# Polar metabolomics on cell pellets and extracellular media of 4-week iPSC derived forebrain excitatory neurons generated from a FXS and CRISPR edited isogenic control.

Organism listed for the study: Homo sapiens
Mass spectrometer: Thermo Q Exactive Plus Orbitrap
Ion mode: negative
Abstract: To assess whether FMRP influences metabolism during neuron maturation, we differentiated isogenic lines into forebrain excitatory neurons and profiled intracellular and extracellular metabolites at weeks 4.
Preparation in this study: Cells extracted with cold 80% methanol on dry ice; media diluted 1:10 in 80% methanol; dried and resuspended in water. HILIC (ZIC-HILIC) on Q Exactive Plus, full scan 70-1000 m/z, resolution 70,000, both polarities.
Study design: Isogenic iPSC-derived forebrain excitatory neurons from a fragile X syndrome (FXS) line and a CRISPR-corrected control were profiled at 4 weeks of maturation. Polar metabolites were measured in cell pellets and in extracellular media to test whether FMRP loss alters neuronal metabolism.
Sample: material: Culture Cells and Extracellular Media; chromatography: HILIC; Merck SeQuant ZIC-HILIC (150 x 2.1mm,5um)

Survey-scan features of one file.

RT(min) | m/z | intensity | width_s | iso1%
14.69 | 282.111 | 1.1e5 | 31 | -
14.69 | 152.082 | 1.1e5 | 38 | -
14.69 | 233.068 | 1.1e5 | 3 | -
14.69 | 283.095 | 1.1e5 | 6 | -
14.69 | 139.061 | 1.1e5 | 13 | -
14.69 | 260.116 | 1.1e5 | 4 | -
14.69 | 73.016 | 1.1e5 | 23 | -
14.69 | 188.065 | 1.0e5 | 14 | -
14.69 | 233.104 | 1.0e5 | 4 | -
14.69 | 280.096 | 1.0e5 | 4 | -
14.69 | 270.111 | 9.9e4 | 6 | -
14.69 | 264.101 | 9.9e4 | 19 | -
14.69 | 198.042 | 9.8e4 | 14 | -
14.69 | 256.095 | 9.5e4 | 4 | -
14.69 | 238.085 | 9.5e4 | 4 | -
14.69 | 245.079 | 9.5e4 | 4 | -
14.69 | 249.090 | 9.4e4 | 13 | -
14.69 | 245.116 | 9.4e4 | 4 | -
14.69 | 270.100 | 9.3e4 | 4 | -
14.69 | 266.116 | 9.2e4 | 4 | -
14.69 | 206.057 | 9.0e4 | 9 | -
14.69 | 245.068 | 8.9e4 | 4 | -
14.69 | 224.058 | 8.9e4 | 6 | -
14.69 | 297.111 | 8.8e4 | 4 | -
14.69 | 226.085 | 8.7e4 | 4 | -
14.69 | 225.078 | 8.7e4 | 4 | -
14.69 | 154.025 | 8.5e4 | 12 | -
14.69 | 248.115 | 8.4e4 | 4 | -
14.69 | 262.095 | 8.4e4 | 13 | -
14.69 | 279.100 | 8.2e4 | 10 | -
14.69 | 298.106 | 8.2e4 | 4 | -
14.69 | 269.080 | 8.1e4 | 6 | -
14.69 | 240.100 | 7.9e4 | 4 | -
14.69 | 250.085 | 7.8e4 | 4 | -
14.69 | 260.079 | 7.7e4 | 13 | -
14.69 | 244.120 | 7.6e4 | 10 | -
14.69 | 227.093 | 7.5e4 | 17 | -
14.71 | 132.031 | 1.0e5 | 6 | -
14.71 | 85.039 | 9.0e4 | 35 | -
14.81 | 152.046 | 6.9e5 | 52 | -
14.81 | 86.023 | 6.9e5 | 68 | -
14.81 | 97.039 | 6.7e5 | 59 | -
14.81 | 216.089 | 6.6e5 | 48 | -
14.81 | 214.073 | 6.5e5 | 59 | -
14.81 | 198.078 | 6.3e5 | 64 | -
14.81 | 178.061 | 6.1e5 | 45 | -
14.81 | 201.078 | 6.0e5 | 48 | -
14.81 | 191.057 | 5.8e5 | 58 | -
14.81 | 190.073 | 5.7e5 | 64 | -
14.81 | 139.050 | 5.6e5 | 59 | -
14.81 | 205.073 | 5.1e5 | 46 | -
14.81 | 135.055 | 5.1e5 | 64 | -
14.81 | 140.045 | 5.0e5 | 59 | -
14.81 | 117.020 | 4.5e5 | 6 | -
14.81 | 193.072 | 4.1e5 | 48 | -
14.81 | 200.057 | 4.0e5 | 46 | -
14.81 | 196.062 | 3.9e5 | 45 | -
14.81 | 185.083 | 3.9e5 | 51 | -
14.81 | 210.078 | 3.9e5 | 32 | -
14.81 | 161.082 | 3.8e5 | 62 | -
14.81 | 114.018 | 3.8e5 | 59 | -
14.81 | 134.071 | 3.8e5 | 59 | -
14.81 | 199.062 | 3.8e5 | 51 | -
14.81 | 174.078 | 3.5e5 | 25 | -
14.81 | 110.043 | 3.5e5 | 61 | -
14.81 | 96.055 | 3.4e5 | 64 | -
14.81 | 127.050 | 3.4e5 | 59 | -
14.81 | 151.062 | 3.3e5 | 58 | -
14.81 | 98.035 | 3.2e5 | 52 | -
14.81 | 183.067 | 3.1e5 | 64 | -
14.81 | 162.030 | 3.1e5 | 59 | -
14.81 | 162.078 | 3.1e5 | 59 | -
14.81 | 172.051 | 3.0e5 | 52 | -
14.81 | 200.094 | 3.0e5 | 64 | -
14.81 | 191.093 | 2.9e5 | 52 | -
14.81 | 137.046 | 2.8e5 | 59 | -
14.81 | 176.057 | 2.7e5 | 58 | -
14.81 | 176.082 | 2.6e5 | 48 | -
14.81 | 230.105 | 2.5e5 | 46 | -
14.81 | 149.054 | 2.4e5 | 52 | -
14.81 | 144.019 | 2.4e5 | 27 | -
14.81 | 158.071 | 2.4e5 | 52 | -
14.81 | 117.045 | 2.3e5 | 30 | -
14.81 | 115.029 | 2.3e5 | 32 | -
14.81 | 165.041 | 2.3e5 | 64 | -
14.81 | 141.030 | 2.1e5 | 58 | -
14.81 | 207.088 | 2.1e5 | 48 | -
14.81 | 168.041 | 2.0e5 | 36 | -
14.81 | 188.093 | 1.9e5 | 33 | -
14.81 | 79.029 | 1.9e5 | 59 | -
14.81 | 174.041 | 1.8e5 | 45 | -
14.81 | 137.054 | 1.7e5 | 51 | -
14.81 | 123.038 | 1.7e5 | 52 | -
14.81 | 180.041 | 1.7e5 | 59 | -
14.81 | 167.057 | 1.6e5 | 52 | -
14.81 | 187.073 | 1.6e5 | 61 | -
14.81 | 201.089 | 1.6e5 | 42 | -
14.81 | 215.068 | 1.5e5 | 61 | -
14.81 | 93.044 | 1.5e5 | 58 | -
14.81 | 259.095 | 1.5e5 | 20 | -
